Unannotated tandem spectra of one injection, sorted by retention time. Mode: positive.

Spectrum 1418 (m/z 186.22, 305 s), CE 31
strong (>30%): 167.12 110.07 169.06 168.25 153.06
medium (5-30%): 143.15 154.10 156.97 139.11 116.21 126.17 111.12 149.11 159.18

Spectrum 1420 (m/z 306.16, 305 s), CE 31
strong (>30%): 288.88
medium (5-30%): 145.05 216.91

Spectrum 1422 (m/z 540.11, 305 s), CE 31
strong (>30%): 521.43 523.08 507.14 509.57 522.37 508.62 495.29 519.05 528.14 337.00 524.21 276.05 511.18 395.28

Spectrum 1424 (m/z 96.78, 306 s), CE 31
strong (>30%): 79.23 69.18 55.04
medium (5-30%): 68.18 67.22

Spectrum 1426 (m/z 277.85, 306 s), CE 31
strong (>30%): 245.01 259.14 260.10 235.24 201.12 245.96
medium (5-30%): 249.03 231.06 221.16 219.22 241.21 261.10 262.52 246.99

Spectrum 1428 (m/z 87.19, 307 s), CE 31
strong (>30%): 55.09 69.15
medium (5-30%): 57.13

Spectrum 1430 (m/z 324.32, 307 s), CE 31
strong (>30%): 306.33 100.10 305.35
medium (5-30%): 288.33 287.25 113.19 221.30 280.26 286.32 262.27 244.19 261.24 239.23 258.20

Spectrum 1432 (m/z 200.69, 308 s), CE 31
strong (>30%): 154.07 182.10 183.07 169.17 143.23 168.10 130.17
medium (5-30%): 144.30 158.21 159.22 157.16 71.96 173.03 164.35

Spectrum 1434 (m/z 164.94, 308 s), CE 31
strong (>30%): 132.99
medium (5-30%): 132.03
weak (<5%): 134.01

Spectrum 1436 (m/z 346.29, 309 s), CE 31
strong (>30%): 329.08 328.30 313.25 327.17
medium (5-30%): 297.17 314.10 299.19 241.28 317.00 331.87 242.26 286.04 294.63 346.38

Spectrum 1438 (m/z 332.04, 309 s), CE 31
strong (>30%): 297.08
medium (5-30%): 313.08 314.40 315.20 299.07
weak (<5%): 190.99 285.24 300.09 287.21 316.49 301.21 303.20

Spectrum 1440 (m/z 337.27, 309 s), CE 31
strong (>30%): 305.09 319.25 263.15 304.20
medium (5-30%): 318.46 127.17 291.13 277.26 197.02 322.58 308.83 301.24 264.33 320.28

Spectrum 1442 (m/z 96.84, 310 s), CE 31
strong (>30%): 69.16 55.12 79.21
medium (5-30%): 96.96 68.18
weak (<5%): 67.21

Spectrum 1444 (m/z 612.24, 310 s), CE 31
strong (>30%): 595.20 565.33 593.39 579.52 355.04 356.08 566.35 594.51
medium (5-30%): 567.46 551.12 578.57 357.14 580.84 592.75

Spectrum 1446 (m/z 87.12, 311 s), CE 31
strong (>30%): 55.09 69.14
medium (5-30%): 57.20

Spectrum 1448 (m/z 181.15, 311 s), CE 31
strong (>30%): 134.12 133.07
medium (5-30%): 135.11 116.08 163.09
weak (<5%): 162.03 149.00 136.09 161.00

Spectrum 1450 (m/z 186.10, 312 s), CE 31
strong (>30%): 167.05 110.06 169.14 153.06 168.18
medium (5-30%): 139.15 126.14 154.12 157.12 140.16 143.08 123.16 149.09 111.11

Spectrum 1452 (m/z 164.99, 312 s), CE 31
strong (>30%): 132.97
medium (5-30%): 132.05
weak (<5%): 133.93

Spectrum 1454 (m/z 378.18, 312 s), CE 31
strong (>30%): 360.88 288.88
medium (5-30%): 145.18 216.75 144.56

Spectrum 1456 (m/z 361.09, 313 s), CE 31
strong (>30%): 361.22 343.32 329.14 328.07 342.53
medium (5-30%): 317.31 315.08 316.17 287.15 333.13 347.15 323.60 314.33 251.20

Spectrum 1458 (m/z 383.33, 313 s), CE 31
strong (>30%): 383.31 364.59 365.28 293.12
medium (5-30%): 351.19 366.32 311.18 289.29 327.08 367.08 336.22 161.07 363.48 236.99

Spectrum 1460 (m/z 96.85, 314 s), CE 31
strong (>30%): 55.22 69.27 78.85

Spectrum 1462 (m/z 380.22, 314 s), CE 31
strong (>30%): 361.97
medium (5-30%): 289.95 144.94 361.23 288.92 362.99 146.03 217.81 216.89
weak (<5%): 216.00 290.87

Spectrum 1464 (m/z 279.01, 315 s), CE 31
strong (>30%): 204.77 149.12
weak (<5%): 223.09

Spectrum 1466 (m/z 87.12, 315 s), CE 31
strong (>30%): 55.15 69.15
medium (5-30%): 57.13

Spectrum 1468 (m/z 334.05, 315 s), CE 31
strong (>30%): 315.15 301.09 316.17 287.00 302.18 303.15 299.19 317.17 305.05
medium (5-30%): 289.13 298.21 333.79 277.10 273.01

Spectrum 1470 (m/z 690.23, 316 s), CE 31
strong (>30%): 602.62 672.74 603.55 673.46
medium (5-30%): 604.66 671.68 670.59 657.32 658.34 635.40 643.13 548.42 503.11 649.55

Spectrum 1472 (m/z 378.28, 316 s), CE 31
strong (>30%): 361.08 288.96 360.46
medium (5-30%): 145.13 216.68 144.42 288.27
weak (<5%): 215.77

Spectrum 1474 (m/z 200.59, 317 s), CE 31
strong (>30%): 154.13 183.05 88.09 102.10 143.20 169.09 182.12 168.01
medium (5-30%): 164.23 200.29 116.21 129.13 159.15 130.09

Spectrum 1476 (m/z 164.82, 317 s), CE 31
strong (>30%): 132.98 131.99
medium (5-30%): 134.02 117.98
weak (<5%): 147.13 146.07 137.13 149.94 121.11 107.14 108.17 135.04

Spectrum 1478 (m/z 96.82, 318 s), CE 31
strong (>30%): 69.27 55.22 67.76
medium (5-30%): 79.11 70.40 96.96

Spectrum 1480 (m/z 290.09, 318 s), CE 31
strong (>30%): 273.07
medium (5-30%): 271.15 272.31 257.16 243.17 229.09 244.11 261.17 228.03 258.07 215.09 245.04 247.10 259.03

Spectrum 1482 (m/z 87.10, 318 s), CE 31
strong (>30%): 55.09 69.17
medium (5-30%): 57.17

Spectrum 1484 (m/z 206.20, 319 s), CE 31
strong (>30%): 191.17
weak (<5%): 173.90

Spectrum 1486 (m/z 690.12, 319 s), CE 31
strong (>30%): 602.64 635.53 671.59 604.75 672.70 603.67 658.65 657.54 656.68 670.65 600.42
medium (5-30%): 628.44 673.59 601.65

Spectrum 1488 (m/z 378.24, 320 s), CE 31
strong (>30%): 345.19 333.14 331.11 347.27 321.20 378.23 359.10 361.23 265.05 346.27 316.98 360.31
medium (5-30%): 334.57 307.29

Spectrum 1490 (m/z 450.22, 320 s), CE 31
strong (>30%): 432.91 288.86
medium (5-30%): 144.94 216.62 360.99

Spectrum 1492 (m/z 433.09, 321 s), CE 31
strong (>30%): 415.28 401.17 414.28 373.06 416.29 402.09 386.37 400.35
medium (5-30%): 390.68 404.00 389.32 387.46 144.54 433.21

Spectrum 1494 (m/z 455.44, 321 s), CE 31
strong (>30%): 383.30 436.86 438.64 408.98
medium (5-30%): 365.21 293.23 440.90 290.32 423.48 202.99 455.56 394.04 147.03 238.76

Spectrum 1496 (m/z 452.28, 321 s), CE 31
strong (>30%): 434.02
medium (5-30%): 290.01 433.40 289.10 144.99 435.12 216.65 146.04 362.01
weak (<5%): 217.62 288.24

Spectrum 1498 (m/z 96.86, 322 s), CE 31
strong (>30%): 69.30 79.44
medium (5-30%): 55.32

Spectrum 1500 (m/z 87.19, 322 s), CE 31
strong (>30%): 55.11 69.06
medium (5-30%): 57.18
weak (<5%): 87.26

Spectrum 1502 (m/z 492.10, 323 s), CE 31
strong (>30%): 458.78 473.16 475.19 474.32 426.96 459.40 444.82 418.74
medium (5-30%): 445.47 381.19 433.03 361.16 460.66 447.39

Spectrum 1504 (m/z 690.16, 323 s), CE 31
strong (>30%): 545.39 671.43 657.38
medium (5-30%): 546.36 658.56 672.48 602.52 613.47 690.19 381.37 615.66 621.39 603.71 383.39

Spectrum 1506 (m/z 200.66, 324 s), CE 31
strong (>30%): 154.01 143.13 183.07 169.04 182.13
medium (5-30%): 168.07 155.14 129.09 173.17 157.08 140.79 159.07 184.09 172.18

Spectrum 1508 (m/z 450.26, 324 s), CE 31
strong (>30%): 433.03 288.98
medium (5-30%): 145.15 432.34 216.79 361.02 288.36 144.52
weak (<5%): 215.92

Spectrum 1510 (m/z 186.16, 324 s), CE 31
strong (>30%): 110.08 169.05 167.09 153.13 168.22
medium (5-30%): 139.21 154.09 123.22 126.06 151.21 141.16 157.01 111.10 140.19

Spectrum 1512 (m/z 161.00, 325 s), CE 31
strong (>30%): 129.02
medium (5-30%): 128.14 117.11 143.10 142.13 133.12 144.13
weak (<5%): 114.24 115.09 118.16 132.10 105.04 119.14 101.12

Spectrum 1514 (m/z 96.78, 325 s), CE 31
strong (>30%): 69.17 55.22 79.31
medium (5-30%): 67.09

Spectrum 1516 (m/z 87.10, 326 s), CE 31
strong (>30%): 55.17 69.13
medium (5-30%): 57.11

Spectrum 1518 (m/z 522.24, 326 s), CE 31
strong (>30%): 505.12 288.88
medium (5-30%): 216.69 360.90 504.47 432.95
weak (<5%): 432.19 503.55 360.05

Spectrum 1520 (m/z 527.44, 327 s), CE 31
strong (>30%): 509.13 481.28
medium (5-30%): 527.47 345.22 292.00 517.94 455.55 327.26 336.63 309.10 430.09 494.29 289.91 448.99

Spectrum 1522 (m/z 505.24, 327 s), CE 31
strong (>30%): 462.26 472.58 473.62 461.15 476.46 486.07 477.36 484.22 459.21 487.77 475.26 415.12
medium (5-30%): 293.01 463.21

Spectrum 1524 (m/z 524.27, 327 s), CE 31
strong (>30%): 506.07
medium (5-30%): 289.95 288.94 505.34 433.98 362.05 216.79 361.12
weak (<5%): 507.17 217.78 433.09

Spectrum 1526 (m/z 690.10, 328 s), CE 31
strong (>30%): 671.30 657.63 455.14 503.24
medium (5-30%): 672.26 670.57 673.00 545.38 415.31 658.53 659.60 602.71 688.53 512.97

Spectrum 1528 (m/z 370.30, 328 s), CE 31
strong (>30%): 243.24 161.21 259.17 257.28 203.16 135.15 189.22 147.17 233.19 287.25 215.21 273.22 175.15 149.19

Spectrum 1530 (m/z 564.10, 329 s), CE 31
strong (>30%): 545.68 562.46 546.56 531.38 544.86 530.49 425.37 554.17 517.17 532.31
medium (5-30%): 547.40 501.39 519.47 502.75

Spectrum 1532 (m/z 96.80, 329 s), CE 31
strong (>30%): 69.24 79.07 67.09
medium (5-30%): 68.14

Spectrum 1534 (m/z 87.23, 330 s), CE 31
strong (>30%): 55.08 69.15
medium (5-30%): 57.22
weak (<5%): 56.54 87.11

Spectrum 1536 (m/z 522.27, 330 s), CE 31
strong (>30%): 504.92 288.98
medium (5-30%): 184.06 360.76 216.79 433.06 503.88 288.25
weak (<5%): 432.22 215.86

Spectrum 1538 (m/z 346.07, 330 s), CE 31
strong (>30%): 329.04
medium (5-30%): 313.06 311.18 284.97 327.23 313.99 315.10
weak (<5%): 253.21 297.05 330.38 299.14 310.36 270.92 331.36

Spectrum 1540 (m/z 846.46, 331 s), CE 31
strong (>30%): 575.43 549.55 573.49 547.56 601.55 829.75
medium (5-30%): 829.06 811.60
weak (<5%): 603.61 827.52 313.34 577.54 814.19 826.70

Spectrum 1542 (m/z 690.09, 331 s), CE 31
strong (>30%): 657.52 670.95 671.74 549.34 614.69 656.49 672.63 545.45 658.90 602.66 603.51 615.86 604.78 629.25

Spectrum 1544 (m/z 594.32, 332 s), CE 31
strong (>30%): 576.96 288.93
medium (5-30%): 360.79 433.14 288.30 432.53 216.94 504.59 505.19 216.25
weak (<5%): 431.81 359.62

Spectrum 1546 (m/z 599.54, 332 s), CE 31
strong (>30%): 581.05 599.66
medium (5-30%): 273.42 527.57 565.83 289.30 221.44 535.44 566.78 291.09 218.63 366.59 389.20 384.49

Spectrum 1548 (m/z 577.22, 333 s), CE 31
strong (>30%): 547.00 545.34 558.16 559.38 526.94 544.43 520.11 393.46 577.24 537.44
medium (5-30%): 517.09 265.38 515.78 342.20

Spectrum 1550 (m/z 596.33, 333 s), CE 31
strong (>30%): 578.07 577.13 289.07
medium (5-30%): 289.96 433.87 360.86 361.85 506.03 432.98 288.43 216.72 505.14
weak (<5%): 579.16 217.77

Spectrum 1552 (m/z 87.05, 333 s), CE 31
strong (>30%): 55.09 69.07
medium (5-30%): 57.12

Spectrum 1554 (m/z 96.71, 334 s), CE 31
strong (>30%): 79.00 69.17 55.26

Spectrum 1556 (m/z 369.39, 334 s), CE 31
strong (>30%): 243.19 161.22 189.21 203.25 233.21 147.19 215.22 135.11 257.27 259.32 287.24 149.17 229.26 175.16

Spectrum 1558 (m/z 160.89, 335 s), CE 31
strong (>30%): 129.00
medium (5-30%): 128.03 143.04 117.10 141.99
weak (<5%): 133.15 114.13 144.14 119.10 105.10 132.10 101.13 118.07

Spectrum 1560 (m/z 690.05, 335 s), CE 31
strong (>30%): 657.54 671.12 658.45 656.58 672.63 629.73 602.78 549.77 671.84 643.50 614.82 645.28
medium (5-30%): 628.33 545.42

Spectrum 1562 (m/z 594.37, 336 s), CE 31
strong (>30%): 577.17 288.87
medium (5-30%): 432.91 504.88 360.58 576.25 561.49 562.45 216.79 361.21 432.18
weak (<5%): 215.89 560.82 287.57

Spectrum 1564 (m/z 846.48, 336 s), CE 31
strong (>30%): 549.44 573.52 575.45 601.55 547.46 829.60
medium (5-30%): 811.57 828.89
weak (<5%): 827.63 577.48 603.57 313.31 285.26 311.39

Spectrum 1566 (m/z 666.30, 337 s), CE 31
strong (>30%): 649.14 288.90 360.84
medium (5-30%): 433.07 504.95 648.45 576.93 432.36 431.16 288.15 216.26 216.96 504.24
weak (<5%): 647.63

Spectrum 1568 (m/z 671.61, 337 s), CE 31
strong (>30%): 653.30 303.42 290.22 369.33 652.55 435.62
medium (5-30%): 599.60 654.49 292.09 434.41 302.82 640.49 367.26 559.87

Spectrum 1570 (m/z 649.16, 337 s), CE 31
strong (>30%): 647.55
medium (5-30%): 629.45 616.41 615.50 515.38 631.74 617.52
weak (<5%): 603.85 367.38 588.85 395.56 527.92 570.12 394.46

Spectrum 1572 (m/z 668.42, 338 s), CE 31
strong (>30%): 650.02 289.00
medium (5-30%): 289.88 433.89 361.06 505.90 433.04 362.01 578.22 216.56 288.29 505.01 432.22
weak (<5%): 360.21

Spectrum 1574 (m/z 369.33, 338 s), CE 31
strong (>30%): 243.21 257.25 161.12 259.31 203.24 147.18 189.21 215.29 287.29 135.25 233.18 175.16 229.14 273.36

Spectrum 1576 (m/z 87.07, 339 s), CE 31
strong (>30%): 55.08 69.13
medium (5-30%): 57.18
weak (<5%): 87.20

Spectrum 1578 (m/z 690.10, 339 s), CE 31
strong (>30%): 671.25 657.49 545.29 385.17 359.24 656.45 629.45 627.61 319.21 602.57
medium (5-30%): 672.54 625.59 659.46 617.84

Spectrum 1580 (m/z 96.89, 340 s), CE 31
strong (>30%): 69.31 79.09 55.32
medium (5-30%): 66.95

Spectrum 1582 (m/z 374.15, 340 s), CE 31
strong (>30%): 341.25 357.20 345.08 355.21 343.00 356.42 329.13
medium (5-30%): 358.05 313.07 339.19 299.23 347.33 263.15 281.37

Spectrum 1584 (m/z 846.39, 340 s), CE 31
strong (>30%): 549.50 573.49 575.41 829.57 601.45 547.51
medium (5-30%): 811.56
weak (<5%): 577.45 603.64 827.62 263.18 313.48 311.37

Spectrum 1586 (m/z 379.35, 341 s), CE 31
strong (>30%): 361.09 360.48 362.05
medium (5-30%): 288.91 347.31 144.90 346.35 216.61 369.06 319.32 303.28 305.19 363.18
weak (<5%): 337.37

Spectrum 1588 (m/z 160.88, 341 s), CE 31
strong (>30%): 129.01
medium (5-30%): 128.03 143.01 117.04
weak (<5%): 141.99 119.17 144.18 114.09 133.14

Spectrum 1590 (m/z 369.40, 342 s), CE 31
strong (>30%): 243.21 257.19 161.10 233.21 203.22 259.29 147.11 287.22 135.15 189.20 175.23 215.17 273.24 149.24

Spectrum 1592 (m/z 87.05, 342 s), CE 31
strong (>30%): 55.16 69.09
medium (5-30%): 57.14
weak (<5%): 59.13

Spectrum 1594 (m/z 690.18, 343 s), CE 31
strong (>30%): 671.46 657.58 643.47 602.73 672.47 629.90 621.44 656.87
medium (5-30%): 628.98 319.22 627.62 639.72 669.93 410.46

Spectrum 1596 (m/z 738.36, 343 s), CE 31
strong (>30%): 289.04 721.15 432.92 360.87 504.90
medium (5-30%): 576.94 720.36 649.16 288.29 431.89 504.18 576.05
weak (<5%): 648.45 216.63

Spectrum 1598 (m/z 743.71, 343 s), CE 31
strong (>30%): 725.07 711.07
medium (5-30%): 469.42 743.64 656.95 671.46 434.41 362.93 290.76 723.54 717.37 726.19 712.13 735.65

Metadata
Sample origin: Rattus norvegicus
Mass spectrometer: Thermo Q Exactive Orbitrap
Sample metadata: material: brain tissue; method: positive mode, reversed phase C18-PFP; chromatography: Reversed phase; ACE Excel 2 C18-PFP (100 x 2.1mm, 2um)
Title: Cocaine administration and withdrawal
Repository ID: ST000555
